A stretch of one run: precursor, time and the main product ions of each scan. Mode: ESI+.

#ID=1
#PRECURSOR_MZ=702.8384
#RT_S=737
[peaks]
90.9809/10;156.9915/10;158.9644/25;
189.1643/12;226.9531/100;247.0488/10;
289.1025/26;289.1447/9;345.1636/27;
346.1606/12;361.1432/15;362.9330/29;
430.9183/78;495.2706/10;495.3060/13;
498.9044/32;566.8876/19;700.6626/9

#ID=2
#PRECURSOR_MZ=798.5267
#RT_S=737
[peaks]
136.1120/100;137.1119/17;141.1030/8;
226.9549/32;320.8672/10;362.9315/14;
382.3784/9;430.9076/10;454.7224/8;
495.9369/8;498.9041/11;524.8270/13;
566.8950/10;602.3209/11;685.4423/15;
686.4424/10;770.8607/9;796.5098/10

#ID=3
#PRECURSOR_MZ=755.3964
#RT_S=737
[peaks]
655.3182/3;685.4394/40;686.4437/16;
687.4495/9;688.4459/4;694.3582/5;
695.3506/7;709.3882/6;710.3856/38;
711.3846/100;712.3879/66;713.3900/20;
714.3953/5;753.4229/5

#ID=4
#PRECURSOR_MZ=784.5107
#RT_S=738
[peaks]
118.1227/28;122.0967/96;123.0929/28;
124.0862/13;126.1286/11;158.9625/18;
226.9559/20;243.9518/10;268.3032/10;
362.9374/10;430.9113/18;447.9013/14;
495.2707/27;663.4484/22;685.4381/100;
686.4479/43;687.4480/12;782.5069/14

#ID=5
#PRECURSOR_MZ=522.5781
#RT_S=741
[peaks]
226.9523/39;228.2414/13;252.8781/14;
253.2633/15;256.2686/14;270.2768/13;
270.3171/21;320.8699/40;362.9243/15;
371.1745/15;388.8418/34;417.2443/14;
430.9157/20;489.3178/17;490.8120/16;
502.4773/15;519.4608/16;520.5745/100

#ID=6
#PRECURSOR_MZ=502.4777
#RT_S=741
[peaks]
158.9633/41;162.9395/27;184.8861/52;
226.9496/100;227.9572/49;228.9577/45;
295.9431/46;298.9155/29;320.8667/23;
363.9473/28;364.9437/21;431.9116/24;
435.0132/24;436.0599/25;456.8433/19;
486.3553/28;500.5215/70

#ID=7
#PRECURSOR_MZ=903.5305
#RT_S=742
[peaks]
158.9613/20;226.9504/100;228.9485/12;
294.9382/21;362.9254/32;430.9126/23;
498.9002/10;537.2469/9;538.2441/18;
565.2381/10;566.8868/17;625.2529/11;
634.8727/17;702.8614/27;770.8506/30;
771.8438/14;772.8629/10;838.8328/10

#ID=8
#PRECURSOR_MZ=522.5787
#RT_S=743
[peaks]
113.1445/14;125.1329/12;135.1142/14;
158.9641/15;184.8903/24;226.9480/12;
256.2658/13;268.3049/14;270.2875/13;
270.3187/20;386.0231/12;389.8374/13;
480.5170/17;489.4255/14;506.5248/13;
519.2947/13;520.1841/13;520.5795/100

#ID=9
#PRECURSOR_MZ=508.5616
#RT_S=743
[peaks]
158.9666/84;226.9526/65;242.2992/71;
256.2917/56;257.2677/64;279.0351/51;
425.9667/49;437.2255/55;448.9102/47;
469.8029/63;472.7584/64;506.3456/51;
506.5638/100;507.0401/55

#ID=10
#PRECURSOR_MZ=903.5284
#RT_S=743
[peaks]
158.9601/14;226.9509/100;227.9544/13;
294.9442/12;362.9243/18;430.9133/23;
488.8753/8;492.2344/9;498.9037/17;
505.2713/9;566.2498/12;566.8948/13;
581.2742/14;625.2622/10;634.8807/34;
702.8662/33;770.8517/35;900.6086/10

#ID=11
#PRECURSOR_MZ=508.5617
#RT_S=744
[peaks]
226.9456/64;242.2874/42;243.2860/37;
256.2623/62;256.2974/37;258.2174/42;
258.2654/43;284.2954/45;312.8828/38;
372.1590/37;436.4907/37;441.1019/52;
441.2399/50;467.5506/41;493.9462/39;
494.3886/46;506.5598/100;506.6919/40

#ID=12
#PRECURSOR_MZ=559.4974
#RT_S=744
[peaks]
158.9570/57;216.9216/49;226.9478/100;
230.9263/54;277.9297/53;283.3144/50;
352.9165/47;356.9287/50;420.8886/73;
420.9342/68;422.8819/99;430.9281/51;
431.3786/53;502.5026/49;544.5742/51;
556.5905/78;556.9099/86;557.9625/72

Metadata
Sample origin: Cyanobacteria
MS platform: maXis
Preparation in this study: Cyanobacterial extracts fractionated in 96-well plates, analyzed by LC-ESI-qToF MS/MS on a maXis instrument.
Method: LC-ESI-qToF MS/MS, maXis
Dataset: Cyanobacteria
Repository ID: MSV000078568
